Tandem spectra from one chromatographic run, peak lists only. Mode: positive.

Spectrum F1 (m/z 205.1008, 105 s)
130.063; 5
146.063; 11
159.093; 7
188.071; 100
189.073; 8
205.098; 26

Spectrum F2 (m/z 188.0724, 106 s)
97.992; 9
105.935; 5
131.973; 10
144.080; 8
146.060; 22
147.067; 5
163.943; 6
170.058; 10
181.949; 7
188.074; 100

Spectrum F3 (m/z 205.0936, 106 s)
146.062; 15
159.095; 6
181.009; 3
188.071; 100
189.072; 7
205.097; 25

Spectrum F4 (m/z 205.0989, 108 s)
132.079; 3
144.080; 3
146.058; 13
159.089; 7
188.071; 100
189.074; 19
205.097; 25

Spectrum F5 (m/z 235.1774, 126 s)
86.097; 21
105.067; 5
174.021; 4
212.968; 3
217.110; 7
235.179; 100

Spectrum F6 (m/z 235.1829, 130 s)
86.097; 27
104.072; 4
117.993; 5
195.051; 6
195.099; 9
198.994; 6
210.956; 8
211.947; 8
212.982; 8
235.180; 100

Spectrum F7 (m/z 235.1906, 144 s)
86.098; 100
153.022; 17
175.082; 15

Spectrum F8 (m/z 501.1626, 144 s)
140.064; 2
221.029; 7
263.148; 7
264.025; 12
283.152; 10
301.157; 6
395.136; 8
401.099; 6
457.108; 8
461.949; 8
467.173; 7
486.195; 6
501.159; 100

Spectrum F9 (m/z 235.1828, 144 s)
86.096; 17
87.102; 2
183.065; 3
193.121; 1
212.967; 2
235.180; 100

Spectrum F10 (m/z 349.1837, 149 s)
93.068; 17
145.045; 25
163.094; 28
185.084; 18
186.084; 20
195.032; 13
211.085; 11
232.090; 16
260.088; 18
263.281; 14
289.168; 10
306.185; 12
308.901; 20
311.117; 18
312.130; 14
332.283; 4
349.189; 100

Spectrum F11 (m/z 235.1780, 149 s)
86.097; 23
198.869; 2
215.095; 2
218.111; 2
231.064; 2
235.181; 100

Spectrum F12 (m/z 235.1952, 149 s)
86.097; 100
87.103; 19
155.036; 10
189.112; 9
232.869; 7

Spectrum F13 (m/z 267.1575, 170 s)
109.066; 9
129.070; 5
152.063; 15
170.071; 7
187.077; 8
199.093; 9
218.099; 8
232.106; 5
249.113; 54
250.109; 13
265.134; 8
267.156; 100

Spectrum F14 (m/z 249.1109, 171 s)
93.067; 12
175.090; 12
187.001; 11
205.102; 11
207.064; 16
249.107; 100

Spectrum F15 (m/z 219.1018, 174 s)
137.097; 12
157.064; 24
174.066; 8
175.079; 14
187.084; 8
189.094; 7
201.118; 9
214.968; 12
219.104; 100

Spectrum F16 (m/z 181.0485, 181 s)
95.975; 100
102.972; 72
157.972; 88
159.972; 78
177.956; 46

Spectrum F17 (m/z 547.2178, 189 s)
207.066; 12
209.158; 15
249.933; 19
285.125; 37
295.127; 14
325.106; 11
375.224; 10
410.088; 11
453.965; 18
490.931; 10
544.364; 6
545.197; 15
547.214; 100

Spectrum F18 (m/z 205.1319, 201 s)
178.116; 14
205.130; 100

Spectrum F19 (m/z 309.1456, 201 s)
165.059; 4
169.088; 6
175.077; 4
176.053; 4
273.120; 5
291.134; 100
292.138; 7
306.205; 4
309.147; 74

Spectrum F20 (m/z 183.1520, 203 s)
99.058; 10
130.139; 5
131.977; 7
156.139; 100
156.183; 4
183.150; 85

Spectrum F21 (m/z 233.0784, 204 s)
86.097; 11
188.131; 5
199.018; 4
233.079; 100

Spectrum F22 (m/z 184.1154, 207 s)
95.017; 11
110.041; 9
125.081; 8
141.953; 6
143.093; 9
156.105; 11
156.140; 13
157.141; 16
159.971; 17
161.101; 100
163.112; 6
177.976; 8
179.117; 8
184.112; 39

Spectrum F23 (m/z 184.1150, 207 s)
79.022; 10
81.025; 13
81.074; 12
97.990; 11
98.050; 8
125.059; 10
131.976; 5
141.966; 9
143.088; 9
145.107; 11
159.968; 6
160.929; 13
161.101; 49
163.115; 6
167.108; 12
179.127; 13
180.015; 9
180.826; 4
181.016; 11
184.113; 100

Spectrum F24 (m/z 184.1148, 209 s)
155.001; 18
159.965; 34
161.100; 30
163.112; 22
166.129; 13
174.974; 9
179.106; 14
181.124; 18
184.115; 100

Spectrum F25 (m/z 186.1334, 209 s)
101.054; 25
115.086; 21
127.092; 43
137.018; 26
142.970; 27
145.104; 39
163.002; 16
163.115; 100
164.116; 31
180.979; 16
181.128; 65
181.950; 21
182.127; 24

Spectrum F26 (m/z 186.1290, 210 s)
79.020; 11
127.075; 15
141.095; 14
145.103; 24
162.008; 8
162.103; 9
163.118; 100
168.104; 10
176.088; 15
181.126; 24
182.132; 11
186.133; 67

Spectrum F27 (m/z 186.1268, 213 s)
75.024; 6
133.109; 12
140.147; 6
143.993; 8
145.099; 16
162.845; 4
163.115; 100
164.114; 4
177.020; 7
181.130; 19
186.130; 52

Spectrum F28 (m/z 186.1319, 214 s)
93.035; 13
99.065; 9
109.064; 7
121.062; 11
135.079; 7
144.004; 7
145.102; 16
146.107; 6
162.010; 9
163.006; 8
163.115; 83
181.129; 28
182.134; 10
186.131; 100

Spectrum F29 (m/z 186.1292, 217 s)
79.021; 10
91.049; 10
93.037; 11
98.069; 11
125.030; 10
127.103; 4
135.085; 9
141.998; 10
143.084; 13
143.999; 14
145.105; 12
163.114; 100
164.119; 10
164.930; 4
167.962; 3
181.062; 10
181.123; 37
182.133; 11
186.127; 49

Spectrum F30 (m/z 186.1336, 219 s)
115.117; 12
127.038; 6
141.051; 8
143.999; 10
145.108; 17
163.088; 8
163.115; 100
164.126; 9
169.089; 11
181.123; 36
186.130; 82

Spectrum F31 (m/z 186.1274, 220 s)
79.023; 7
80.019; 7
93.035; 9
99.063; 13
101.045; 11
116.068; 7
127.095; 10
145.106; 22
163.114; 100
164.118; 7
177.015; 8
181.124; 24
182.127; 13

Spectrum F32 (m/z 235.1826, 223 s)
86.094; 18
87.100; 3
210.961; 4
211.989; 5
216.105; 4
235.181; 100

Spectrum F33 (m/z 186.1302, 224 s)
77.009; 8
99.066; 6
123.118; 7
145.103; 13
153.103; 8
163.115; 100
164.117; 20
181.121; 16
182.127; 6
186.132; 44

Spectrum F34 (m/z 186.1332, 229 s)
89.041; 8
127.090; 8
145.104; 34
159.965; 6
162.003; 7
163.091; 8
163.116; 100
163.142; 9
164.117; 10
165.121; 4
181.125; 12
182.125; 7
183.127; 3
186.131; 87

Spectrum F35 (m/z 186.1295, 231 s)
85.065; 8
89.046; 5
117.070; 5
127.097; 4
145.105; 6
145.928; 3
163.116; 100
164.117; 8
180.803; 4
181.123; 23
182.127; 6
183.011; 5
186.130; 68

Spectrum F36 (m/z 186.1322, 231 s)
89.040; 8
93.036; 9
107.052; 5
121.072; 6
127.095; 10
144.000; 7
145.109; 9
153.093; 13
161.103; 6
163.115; 100
164.119; 9
166.976; 7
181.125; 35
182.128; 13
186.130; 26

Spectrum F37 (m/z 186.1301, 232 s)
127.092; 8
145.102; 22
162.007; 7
163.114; 97
181.125; 32
186.131; 100

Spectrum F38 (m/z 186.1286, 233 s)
75.026; 9
79.023; 7
127.094; 9
145.104; 15
161.098; 8
162.102; 9
163.115; 100
167.136; 6
169.162; 5
177.016; 7
181.125; 71
186.131; 64

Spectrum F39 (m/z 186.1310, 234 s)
84.962; 6
103.055; 5
107.054; 5
127.103; 5
128.095; 6
135.085; 7
145.104; 9
154.063; 5
163.116; 100
163.943; 7
163.971; 6
164.118; 8
181.128; 46
182.132; 7
186.131; 66

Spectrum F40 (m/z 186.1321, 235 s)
89.042; 5
93.037; 4
127.099; 19
128.094; 13
135.087; 7
143.965; 6
145.102; 9
146.964; 6
147.088; 7
163.114; 98
164.117; 11
165.123; 16
167.105; 5
173.920; 6
181.129; 41
186.130; 100

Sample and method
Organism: Homo sapiens
MS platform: maXis
Preparation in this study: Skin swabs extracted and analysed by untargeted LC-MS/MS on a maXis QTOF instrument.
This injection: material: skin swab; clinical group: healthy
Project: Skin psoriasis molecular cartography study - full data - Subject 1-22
